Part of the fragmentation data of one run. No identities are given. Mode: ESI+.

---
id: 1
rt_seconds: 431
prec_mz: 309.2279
mz_array: [261.0587, 289.0274, 247.0837, 247.1901, 95.0826, 213.8135, 307.2126, 253.0314, 273.2229, 239.1559, 143.9936, 123.1176, 161.0940, 233.1223, 254.0042]
intensity_array: [100, 96, 89, 83, 81, 81, 79, 77, 77, 75, 73, 67, 67, 67, 67]

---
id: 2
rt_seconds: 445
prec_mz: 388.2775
mz_array: [149.0207, 276.1170, 302.2104, 329.2449, 243.1053, 331.1796, 346.1576, 194.1203, 308.1657, 312.9000, 121.1011, 250.1748, 216.1068, 315.2242, 106.0654, 360.1929, 348.3010, 386.2869, 150.1013, 386.1774, 167.0280, 293.9542]
intensity_array: [100, 86, 65, 50, 49, 46, 45, 40, 40, 39, 39, 39, 37, 37, 36, 36, 35, 35, 34, 34, 33, 33]

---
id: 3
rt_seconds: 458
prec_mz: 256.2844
mz_array: [200.2089, 116.1056, 220.0507, 230.1510, 237.2270, 173.0586, 98.0669, 203.9346, 102.0922, 174.9961, 183.9129, 171.9817, 210.0876, 222.9295, 213.0833]
intensity_array: [100, 79, 75, 75, 70, 68, 67, 65, 62, 59, 57, 56, 56, 56, 49]

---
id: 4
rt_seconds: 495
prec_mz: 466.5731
mz_array: [242.2940, 209.1571, 463.7792, 356.8957, 271.0760, 285.9233, 321.1559, 243.2884, 463.3365, 453.3881, 393.8608, 418.9115, 375.8507, 407.2268, 444.1472, 385.1690, 147.0763, 226.9501, 441.2538, 464.3064, 373.3142, 443.1495]
intensity_array: [100, 55, 55, 53, 50, 50, 49, 46, 46, 45, 42, 42, 40, 39, 39, 38, 37, 37, 37, 37, 36, 36]

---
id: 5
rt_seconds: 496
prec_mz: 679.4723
mz_array: [675.4903, 677.4520, 362.9288, 151.1099, 553.6450, 674.2960, 661.4481, 404.9249, 226.8721, 287.9966, 547.3182, 351.2826, 430.9102, 325.0587, 224.0956, 228.9482, 406.9377, 243.9345, 369.2687, 572.8576, 676.3854]
intensity_array: [100, 100, 85, 82, 75, 74, 72, 70, 66, 66, 66, 64, 64, 62, 61, 61, 61, 59, 59, 57, 57]

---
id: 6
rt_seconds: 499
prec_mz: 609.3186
mz_array: [592.2614, 531.2278, 515.2480, 591.2556, 607.3956, 486.1965, 550.2485, 532.2379, 462.2020, 476.2177, 503.2375, 521.2241, 462.3603, 504.2523, 368.9933, 560.2446, 286.9506, 449.3165, 518.2242, 426.8218, 461.2048, 466.2196]
intensity_array: [100, 85, 65, 63, 59, 56, 56, 55, 51, 46, 45, 44, 41, 41, 40, 40, 39, 39, 37, 36, 35, 34]

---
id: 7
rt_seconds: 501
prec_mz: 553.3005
mz_array: [551.3514, 551.1981, 300.2045, 419.1740, 510.4085, 151.0168, 420.1945, 421.2585, 482.2679, 488.6993, 550.6096, 420.8930, 473.3405, 265.9689, 420.8236, 299.1929]
intensity_array: [100, 47, 44, 42, 41, 39, 39, 39, 36, 36, 35, 34, 34, 33, 33, 28]

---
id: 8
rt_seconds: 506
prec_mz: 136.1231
mz_array: [122.0907, 121.0871, 91.0529, 122.0401, 123.1065, 115.9619]
intensity_array: [100, 89, 46, 45, 37, 35]

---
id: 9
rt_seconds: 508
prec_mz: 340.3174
mz_array: [285.6838, 285.0854, 201.1474, 191.1561, 301.1935, 316.1180, 262.1237, 226.2097, 293.2102, 199.1007]
intensity_array: [100, 88, 82, 77, 75, 75, 66, 64, 62, 61]

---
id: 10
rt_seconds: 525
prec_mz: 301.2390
mz_array: [258.2513, 257.2466, 259.2513, 232.1523, 219.1762, 207.2029, 276.2635, 197.1276, 117.0911, 240.2398, 137.1365, 221.2256, 259.2964, 264.2400, 123.1210, 285.2820, 299.1093, 295.3387, 195.1766, 231.0832]
intensity_array: [100, 65, 63, 28, 23, 22, 20, 19, 18, 18, 18, 17, 17, 17, 17, 16, 15, 15, 15, 15]

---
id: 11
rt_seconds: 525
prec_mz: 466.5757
mz_array: [463.2938, 463.3359, 464.2543, 123.1210, 259.1664, 464.7649, 156.0907, 168.0596, 399.2194, 320.8289, 373.2613]
intensity_array: [100, 84, 82, 71, 60, 56, 43, 41, 41, 40, 39]

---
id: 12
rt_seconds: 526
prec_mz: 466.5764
mz_array: [464.3003, 270.3041, 243.2881, 379.2093, 186.0850, 383.1490, 463.3067, 427.3281, 159.0005, 235.1270, 238.0227, 211.0244, 463.2596, 149.0218, 357.1934, 464.1638, 301.2039, 419.8288, 242.2785, 303.0421, 367.8022, 422.8353]
intensity_array: [100, 47, 43, 43, 42, 42, 40, 39, 38, 37, 37, 36, 36, 35, 34, 34, 32, 32, 31, 31, 31, 31]

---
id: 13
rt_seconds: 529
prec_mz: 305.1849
mz_array: [303.1058, 151.1086, 303.1425, 149.0242, 265.1528, 138.0351, 289.2145]
intensity_array: [100, 65, 46, 44, 43, 36, 36]

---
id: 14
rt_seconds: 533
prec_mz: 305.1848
mz_array: [112.9930, 159.1337, 303.1566, 159.9733, 303.1165, 149.0219, 247.0162, 225.9360, 303.1808, 129.9844, 171.1020, 209.1525, 215.1234]
intensity_array: [100, 83, 77, 68, 68, 67, 67, 64, 62, 58, 58, 53, 53]

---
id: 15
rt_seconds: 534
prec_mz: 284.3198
mz_array: [141.0797, 102.0935, 247.2540, 144.1359, 125.0964, 130.9506, 261.2401, 144.1024, 206.2273, 155.1821, 147.0679, 265.2536, 227.9147, 268.3059]
intensity_array: [100, 91, 91, 89, 87, 85, 82, 80, 78, 75, 71, 71, 69, 64]

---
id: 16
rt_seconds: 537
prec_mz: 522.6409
mz_array: [184.8846, 337.8598, 180.0780, 504.3091, 254.1389, 414.7683, 280.1094, 341.1710, 385.8931, 406.8425, 456.8024, 236.1967, 239.0835, 484.7843, 405.8436, 455.2682, 309.1985, 320.8490, 449.1826, 509.0126, 503.3183, 519.3370]
intensity_array: [100, 62, 50, 50, 45, 45, 42, 42, 42, 42, 42, 41, 41, 41, 39, 39, 38, 37, 36, 36, 33, 33]

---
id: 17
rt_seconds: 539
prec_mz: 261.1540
mz_array: [221.8716, 219.0851, 209.1557, 259.0791, 259.1112]
intensity_array: [100, 93, 66, 51, 41]

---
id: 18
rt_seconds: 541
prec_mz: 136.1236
mz_array: [121.0896, 120.0785, 119.9599]
intensity_array: [100, 43, 30]

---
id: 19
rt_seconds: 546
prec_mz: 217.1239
mz_array: [215.0916, 199.1055, 215.1217]
intensity_array: [100, 32, 31]

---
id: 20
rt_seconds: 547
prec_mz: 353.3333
mz_array: [313.3065, 351.2315, 334.1720, 142.0815, 314.2971, 318.1580, 350.1917, 351.2926]
intensity_array: [100, 76, 71, 59, 57, 53, 51, 47]

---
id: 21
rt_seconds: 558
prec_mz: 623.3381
mz_array: [545.2537, 546.2603, 573.2449, 605.2714, 574.2501, 606.2811, 564.2772, 503.2464, 500.2141, 530.2619, 513.2280, 529.2659, 563.2830, 459.2108, 486.2052, 607.2971, 478.2334, 237.1434, 477.2207, 480.2613, 120.9911, 621.2979]
intensity_array: [100, 42, 39, 33, 33, 25, 21, 17, 16, 15, 15, 15, 12, 12, 12, 11, 11, 10, 10, 10, 9, 9]

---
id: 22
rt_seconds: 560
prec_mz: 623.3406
mz_array: [545.2527, 546.2547, 573.2502, 574.2514, 605.2811, 547.2689, 476.2153, 564.2701, 606.2762, 513.2324, 226.9479, 485.2339, 472.2240, 475.2131, 477.2218, 559.2290, 592.2662, 463.2037, 459.2196, 514.2189, 290.0998, 535.3238]
intensity_array: [100, 89, 73, 62, 48, 38, 28, 25, 23, 22, 18, 18, 18, 18, 18, 18, 18, 17, 17, 17, 16, 16]

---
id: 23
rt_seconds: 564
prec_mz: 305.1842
mz_array: [303.1127, 303.1404, 171.1157, 238.9212, 129.9872, 299.8853, 238.9488, 111.1143, 239.1519, 212.2414, 262.8518]
intensity_array: [100, 95, 60, 54, 53, 53, 48, 47, 44, 43, 42]

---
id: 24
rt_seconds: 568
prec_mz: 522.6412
mz_array: [317.9032, 270.3173, 369.8946, 463.3004, 320.9478, 411.2590, 518.0878, 520.3279, 279.1718, 455.2757, 367.8040, 487.8139, 388.8593, 480.9769, 268.8286]
intensity_array: [100, 90, 61, 61, 59, 59, 57, 57, 55, 55, 54, 54, 52, 52, 51]

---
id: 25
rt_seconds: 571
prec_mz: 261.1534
mz_array: [259.1152, 259.0852, 257.0941, 236.0873, 258.2809, 148.9763, 179.1211, 191.0182, 257.1370, 146.9550, 203.1077]
intensity_array: [100, 45, 45, 44, 40, 37, 33, 33, 33, 31, 31]

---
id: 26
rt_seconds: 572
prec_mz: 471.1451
mz_array: [172.1148, 116.0518, 469.3814, 286.0322, 265.9561, 132.9903, 405.1475, 469.2878, 416.7903, 118.0496, 298.6769, 347.1046, 384.2150, 348.0396, 254.8984, 77.9723, 385.2104, 337.8499, 121.0611, 395.1556, 404.8111, 429.2988]
intensity_array: [100, 47, 24, 21, 15, 14, 14, 13, 13, 12, 12, 12, 12, 11, 11, 11, 11, 10, 10, 10, 10, 10]

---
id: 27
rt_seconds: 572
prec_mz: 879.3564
mz_array: [471.1039, 473.1023, 472.1087, 474.1072, 475.0958, 172.1154, 200.9532, 286.0316, 173.1171, 226.9493]
intensity_array: [100, 65, 32, 21, 17, 14, 6, 5, 5, 4]

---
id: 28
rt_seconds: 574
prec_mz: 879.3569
mz_array: [471.1062, 473.1023, 472.1077, 474.1033, 172.1165, 286.0351, 226.9508, 455.2692, 475.0996, 158.9627, 173.1156, 468.5537, 471.2629, 201.0453, 118.0496, 338.8454, 288.0287, 877.5342, 477.2349, 480.5578, 522.6454, 198.9542]
intensity_array: [100, 61, 44, 25, 22, 12, 9, 9, 9, 7, 6, 6, 6, 6, 6, 6, 5, 5, 5, 5, 5, 5]

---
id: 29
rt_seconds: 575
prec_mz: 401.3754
mz_array: [399.2057, 383.3289, 399.2701, 365.3212, 283.2585, 161.1388, 165.1703, 137.1346, 243.1693, 199.0665, 201.1243, 175.1252, 399.3087, 229.0374, 131.0876, 151.1532, 183.1113, 171.1130, 310.3130, 109.1012, 147.0804, 156.9501]
intensity_array: [100, 88, 58, 56, 53, 45, 44, 43, 43, 41, 39, 39, 39, 38, 37, 37, 37, 36, 36, 35, 35, 35]

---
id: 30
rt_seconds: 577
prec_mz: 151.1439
mz_array: [135.1041, 134.0962, 136.1040, 122.0909, 94.0680, 120.0797, 128.0409, 149.0199, 61.9175, 103.0512, 75.0496, 132.0737]
intensity_array: [100, 42, 14, 13, 9, 8, 8, 8, 7, 7, 7, 7]

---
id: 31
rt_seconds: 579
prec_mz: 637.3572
mz_array: [226.9525, 362.9280, 588.2678, 559.2665, 560.2688, 619.2839, 158.9621, 549.2861, 473.2148, 564.2607, 430.9103, 546.2578, 561.2674, 545.2480, 472.2223, 559.1622, 587.2739, 401.8928, 462.1951, 621.2896, 569.2115, 283.2661]
intensity_array: [100, 49, 32, 31, 30, 30, 29, 26, 26, 24, 22, 21, 21, 20, 20, 19, 19, 18, 18, 18, 17, 16]

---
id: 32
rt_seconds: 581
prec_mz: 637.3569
mz_array: [559.2684, 619.2876, 226.9487, 545.2552, 362.9232, 560.2758, 486.2013, 587.2645, 158.9603, 430.9131, 573.2484, 476.2176, 561.2789, 569.2939, 503.2395, 460.2511, 549.2904, 621.3070, 448.1927, 606.8970, 444.2436, 227.1317]
intensity_array: [100, 70, 56, 48, 33, 32, 30, 29, 27, 27, 25, 25, 24, 23, 23, 22, 21, 20, 19, 19, 18, 18]

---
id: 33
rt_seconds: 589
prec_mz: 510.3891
mz_array: [507.3204, 507.8023, 499.3468, 186.0909, 188.1025, 499.3967, 441.3054, 508.8165, 275.1128, 489.8060, 185.1257, 351.7115, 508.3588, 508.6071, 167.0604, 173.0708, 119.0852, 210.1182, 427.2222, 122.0966, 423.1270, 442.2758]
intensity_array: [100, 73, 69, 52, 47, 45, 44, 44, 43, 41, 40, 40, 38, 36, 35, 35, 35, 34, 34, 32, 31, 31]

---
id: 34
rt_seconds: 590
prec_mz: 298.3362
mz_array: [251.1498, 130.0936, 283.1738, 154.9988, 179.1447, 158.9583, 256.2650, 184.8893]
intensity_array: [100, 95, 83, 76, 73, 71, 68, 54]

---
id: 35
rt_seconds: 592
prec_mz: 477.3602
mz_array: [365.1914, 153.0554, 419.2307, 475.1016, 221.1402, 150.1247, 188.0970, 441.7733, 270.3114, 270.9792, 188.1543, 474.1523, 225.1116, 411.2581, 181.1158, 203.0704, 366.1828, 474.3492, 413.2056, 474.1003, 475.2570, 129.0674]
intensity_array: [100, 94, 73, 71, 66, 64, 64, 64, 61, 61, 60, 60, 58, 58, 56, 56, 55, 55, 54, 54, 52, 51]

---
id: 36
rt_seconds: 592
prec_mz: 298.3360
mz_array: [184.8891, 296.3387, 258.2705, 231.0987]
intensity_array: [100, 80, 60, 54]

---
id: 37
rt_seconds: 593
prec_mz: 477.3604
mz_array: [475.3163, 475.4058, 253.0649, 154.0564, 186.9090, 419.2188, 475.4709, 441.2579, 442.7743, 242.2886, 446.2736, 394.8782, 228.2633, 326.9072, 433.2988, 459.2648, 365.1898, 243.2870, 382.0059, 475.1002, 474.0995]
intensity_array: [100, 92, 86, 83, 83, 80, 79, 74, 71, 65, 65, 64, 62, 62, 59, 58, 56, 55, 53, 53, 52]

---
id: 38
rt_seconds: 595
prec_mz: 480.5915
mz_array: [256.2948, 477.3146, 267.1830, 297.1583, 386.7777, 226.9518, 162.1356, 197.9756, 343.2332, 209.0409, 320.2205, 243.2840, 382.1888, 437.0726, 456.2249, 466.4706, 477.2781]
intensity_array: [100, 96, 75, 70, 68, 66, 65, 61, 59, 58, 58, 55, 55, 49, 49, 49, 49]

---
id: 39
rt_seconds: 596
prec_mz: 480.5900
mz_array: [437.3401, 455.3580, 413.2746, 419.2309, 478.2808, 271.3136, 445.8027, 284.3322, 265.9547, 142.1694, 442.3806, 375.1985, 456.3777, 266.9649, 282.3023, 456.3480, 477.3204, 454.2248, 478.3478]
intensity_array: [100, 94, 79, 79, 73, 71, 70, 68, 61, 59, 59, 58, 58, 56, 56, 56, 56, 53, 53]

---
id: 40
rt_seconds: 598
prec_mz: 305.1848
mz_array: [303.1426, 244.9691, 48.0721, 291.0423, 303.1057]
intensity_array: [100, 43, 42, 40, 23]

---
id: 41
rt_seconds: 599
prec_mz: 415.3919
mz_array: [413.2670, 149.0271, 157.0980, 280.8930, 131.0100, 197.1364, 347.2746, 116.0535, 231.0867, 283.2661, 287.2355, 352.2693, 175.1058, 215.1034, 413.2006, 413.3148, 397.4210, 400.4139, 105.0669, 397.3423]
intensity_array: [100, 78, 75, 75, 74, 72, 70, 68, 62, 62, 62, 62, 61, 57, 55, 55, 54, 54, 52, 35]

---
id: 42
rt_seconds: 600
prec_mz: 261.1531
mz_array: [259.0812, 241.1316, 258.2793, 187.1977, 244.0887, 107.9692, 259.1511]
intensity_array: [100, 51, 40, 35, 34, 32, 31]

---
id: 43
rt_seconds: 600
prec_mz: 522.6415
mz_array: [184.8887, 185.0366, 320.8691, 453.2079, 252.8720, 265.1603, 435.9336, 226.9579, 233.2732, 270.3251, 271.3171, 458.3145, 503.3185, 509.4762, 370.2311, 505.4102, 455.1291, 318.8723, 388.8354, 519.4063, 519.3366]
intensity_array: [100, 96, 82, 72, 63, 53, 53, 51, 51, 50, 50, 50, 50, 49, 47, 47, 46, 45, 45, 45, 38]

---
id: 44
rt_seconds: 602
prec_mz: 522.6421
mz_array: [184.8864, 270.3167, 271.3186, 509.4135, 312.8704, 282.3293, 377.3298, 283.1826, 320.8656, 210.1127, 377.7551, 488.8426, 516.9964, 520.3190, 519.5652, 439.4309, 519.3430, 140.0773, 145.0984, 384.1953, 458.1783, 519.2943]
intensity_array: [100, 96, 73, 72, 66, 65, 63, 62, 62, 61, 59, 59, 57, 56, 54, 53, 53, 52, 52, 52, 52, 52]

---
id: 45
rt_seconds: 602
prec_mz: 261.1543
mz_array: [259.1138, 187.0670, 163.1356, 259.2790, 167.0735]
intensity_array: [100, 46, 39, 36, 28]

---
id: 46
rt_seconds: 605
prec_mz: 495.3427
mz_array: [226.9486, 493.5462, 158.9642, 493.3040, 311.8398, 381.8000, 172.8694, 413.2588, 415.2827, 492.1481, 414.2708, 493.2347, 493.6680, 326.8787, 463.7755, 265.9516, 258.1110, 288.9226, 469.1567, 493.2701, 409.1748, 412.6683]
intensity_array: [100, 60, 35, 34, 33, 32, 32, 30, 30, 30, 29, 29, 29, 28, 28, 27, 26, 26, 26, 25, 24, 24]

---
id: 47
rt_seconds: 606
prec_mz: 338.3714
mz_array: [321.3156, 303.3070, 135.1134, 240.2328, 268.2682, 125.1346, 212.2006, 226.2123, 322.3133, 151.1507, 128.9636, 237.2260, 95.0841, 111.1184, 126.1384, 169.1610, 251.2389, 171.0193, 107.0571, 167.1893, 184.1689, 97.1086]
intensity_array: [100, 38, 37, 37, 31, 24, 22, 19, 18, 18, 16, 16, 15, 15, 15, 15, 15, 15, 14, 14, 14, 14]

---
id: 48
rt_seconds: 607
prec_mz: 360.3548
mz_array: [226.9488, 158.9619, 222.1329, 316.1736, 342.3047, 358.1430, 267.2683, 358.2253]
intensity_array: [100, 96, 60, 46, 46, 43, 42, 38]

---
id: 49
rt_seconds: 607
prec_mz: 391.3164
mz_array: [149.0235, 168.0446, 389.1779, 302.1914, 167.0425, 122.0967, 354.6753, 253.8665, 267.2708, 150.0273, 279.1528, 275.8562, 389.1064, 333.3107, 199.0551, 280.1562, 288.3159, 389.3337]
intensity_array: [100, 31, 30, 29, 26, 23, 22, 22, 21, 20, 20, 19, 18, 18, 17, 17, 17, 17]

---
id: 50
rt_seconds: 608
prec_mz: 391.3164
mz_array: [279.1550, 149.0238, 167.0331, 389.1790, 150.0249, 389.7149, 252.8783, 113.1308, 313.1554, 276.8885, 107.0509, 226.9519, 128.9500, 110.1075, 167.0555, 243.7654, 389.2516, 252.9669, 321.0901, 196.9773, 368.1891, 360.2137]
intensity_array: [100, 67, 58, 49, 36, 35, 33, 31, 27, 25, 24, 24, 24, 23, 23, 21, 21, 21, 21, 20, 20, 19]

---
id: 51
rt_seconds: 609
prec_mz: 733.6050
mz_array: [391.2838, 430.9113, 226.9518, 392.2873, 158.9667, 393.2844, 379.9086, 520.2003, 244.9787, 184.8877, 731.4755, 319.2420, 653.8566, 280.1666, 392.3378, 666.4143, 698.4415, 218.9206, 496.8522, 371.1698, 664.4687, 702.8506]
intensity_array: [100, 73, 62, 41, 36, 34, 30, 30, 28, 27, 27, 26, 26, 25, 25, 25, 25, 25, 25, 24, 24, 24]

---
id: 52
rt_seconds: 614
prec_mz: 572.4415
mz_array: [570.3168, 400.2477, 569.3070, 460.2654, 124.1126, 203.1301, 288.1197, 405.1509, 202.1215, 266.1362, 159.1266, 175.1111, 247.2014, 555.0287, 461.2639, 419.7486, 439.7477, 529.5373, 243.9514, 366.7888, 249.1324, 311.2986]
intensity_array: [100, 80, 70, 67, 53, 45, 43, 41, 39, 38, 37, 34, 34, 34, 33, 32, 32, 32, 31, 31, 31, 31]

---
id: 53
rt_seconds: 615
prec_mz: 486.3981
mz_array: [196.1150, 149.1364, 216.9314, 484.7862, 262.0969, 112.1170, 173.0786, 299.2957, 442.3428, 352.8971, 374.2265, 397.1671, 261.1312, 265.8572, 446.7822, 133.0841, 301.9491, 215.1326, 483.2589, 166.0844, 401.1748, 457.3304]
intensity_array: [100, 98, 88, 88, 83, 78, 78, 78, 77, 72, 70, 70, 67, 67, 67, 66, 66, 64, 61, 59, 59, 58]

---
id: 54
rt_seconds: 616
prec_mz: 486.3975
mz_array: [484.3038, 436.9974, 483.2962, 374.2372, 166.0895, 197.9699, 261.1312, 353.2598, 477.8081, 481.5609, 318.7903, 375.2366, 416.2493, 419.2185, 453.2624, 483.0687, 375.3063, 266.1396, 442.3303, 463.3208, 316.7929, 483.7513]
intensity_array: [100, 66, 61, 53, 51, 47, 47, 47, 46, 46, 44, 44, 44, 44, 44, 44, 43, 42, 42, 42, 41, 41]

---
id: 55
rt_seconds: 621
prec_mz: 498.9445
mz_array: [226.9506, 362.9265, 158.9626, 463.2712, 289.1983, 497.3176, 497.2627, 227.9557, 396.2236, 496.3274, 294.9361, 228.9543, 365.1021, 437.4967, 383.3331, 451.2086, 311.1404, 90.9784, 182.8905, 333.1724, 415.2511, 496.3771]
intensity_array: [100, 28, 19, 16, 13, 13, 12, 11, 9, 9, 9, 8, 8, 8, 8, 8, 8, 7, 7, 7, 7, 7]

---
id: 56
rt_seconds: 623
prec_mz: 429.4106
mz_array: [226.9514, 427.2827, 158.9646, 239.1796, 227.9502, 163.1109, 411.3643, 161.1330, 393.3481, 362.9272, 90.9862, 426.2460, 133.1058, 159.1281, 146.1022, 427.3231, 412.3776, 171.1212, 193.1253, 216.1616, 215.1796, 313.2789]
intensity_array: [100, 48, 35, 14, 12, 11, 11, 11, 11, 10, 10, 10, 9, 9, 8, 8, 8, 8, 7, 7, 7, 7]

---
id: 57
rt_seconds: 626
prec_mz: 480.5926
mz_array: [441.2995, 477.0907, 464.8986, 228.2667, 446.3028, 424.9507, 448.2809, 409.2911, 235.0545, 306.2176, 342.2713, 413.2711, 478.2781, 209.0350, 257.2928, 394.1507, 442.2928, 444.2996, 187.9252, 210.0432, 228.1224, 256.2946]
intensity_array: [100, 54, 49, 46, 45, 41, 41, 39, 38, 36, 36, 36, 36, 35, 35, 35, 33, 33, 32, 32, 32, 32]

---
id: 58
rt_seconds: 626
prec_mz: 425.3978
mz_array: [351.1534, 163.1431, 331.7210, 184.8875, 208.9487, 422.2883, 175.1136, 275.2680, 384.2098, 156.0984, 147.1140, 170.9974, 252.1823, 423.2007, 332.8311, 131.0874, 177.1288, 148.9955, 157.1021, 422.2229, 387.1337, 357.1397]
intensity_array: [100, 89, 87, 84, 84, 84, 82, 82, 80, 78, 76, 73, 73, 73, 69, 67, 67, 65, 65, 65, 64, 56]

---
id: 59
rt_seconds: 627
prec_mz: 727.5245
mz_array: [226.9510, 524.8376, 525.8342, 657.3791, 191.1031, 302.1705, 510.3430, 200.9540, 723.4881, 320.8728, 365.1326, 404.9184, 430.9282, 724.5208, 242.9177, 158.9608, 216.9139, 431.3084, 222.9759, 458.2800, 266.9909, 404.8263]
intensity_array: [100, 94, 94, 94, 91, 80, 80, 73, 73, 70, 70, 70, 70, 70, 69, 67, 66, 66, 64, 64, 63, 63]

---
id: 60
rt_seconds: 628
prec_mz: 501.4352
mz_array: [226.9515, 362.9275, 499.3428, 499.3767, 294.9391, 301.1891, 437.2372, 499.2885, 298.9243, 456.8330, 347.7906, 485.2936, 168.0758, 347.1673, 459.0774, 261.1282, 320.8573, 362.8473, 363.9307, 375.1949, 445.2527, 464.7788]
intensity_array: [100, 32, 18, 17, 15, 14, 12, 12, 11, 11, 10, 10, 10, 10, 10, 9, 9, 9, 9, 9, 9, 9]

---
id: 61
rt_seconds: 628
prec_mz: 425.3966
mz_array: [423.2345, 423.1970, 161.9811, 232.9875, 227.2008, 165.0910, 231.1716, 287.1851, 256.9548, 218.9200, 362.2133, 270.9763, 403.1786, 371.0395, 385.1721]
intensity_array: [100, 97, 92, 85, 75, 74, 68, 68, 66, 63, 63, 58, 58, 55, 52]

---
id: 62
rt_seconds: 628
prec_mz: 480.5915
mz_array: [442.2957, 228.2699, 441.2987, 166.0980, 248.1285, 149.0199, 227.0928, 444.7951, 129.9848, 256.3019, 477.3302, 397.1436, 479.0491, 227.1258, 400.2350, 478.8923, 294.9258]
intensity_array: [100, 88, 59, 51, 50, 49, 48, 48, 45, 44, 44, 43, 40, 39, 37, 37, 35]

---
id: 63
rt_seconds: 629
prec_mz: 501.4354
mz_array: [226.9511, 158.9618, 320.8698, 362.9205, 254.8822, 468.2992, 395.2303, 162.0672, 448.3951, 499.3838, 227.9541, 294.9346, 331.0982, 228.9650, 436.9728, 499.2726, 493.4512, 250.1105, 392.2371, 484.3953, 499.7930, 184.8886]
intensity_array: [100, 32, 31, 18, 17, 14, 14, 14, 13, 12, 12, 12, 12, 11, 11, 11, 11, 11, 11, 11, 11, 11]

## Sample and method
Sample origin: Cyanobacteria
Instrument: maXis
Preparation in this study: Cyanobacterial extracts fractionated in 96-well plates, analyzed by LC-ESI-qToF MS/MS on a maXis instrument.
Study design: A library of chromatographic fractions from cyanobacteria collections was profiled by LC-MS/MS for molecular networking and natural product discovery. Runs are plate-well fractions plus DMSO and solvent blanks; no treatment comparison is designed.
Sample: method: LC-ESI-qToF MS/MS, maXis
Data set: Cyanobacteria
Accession: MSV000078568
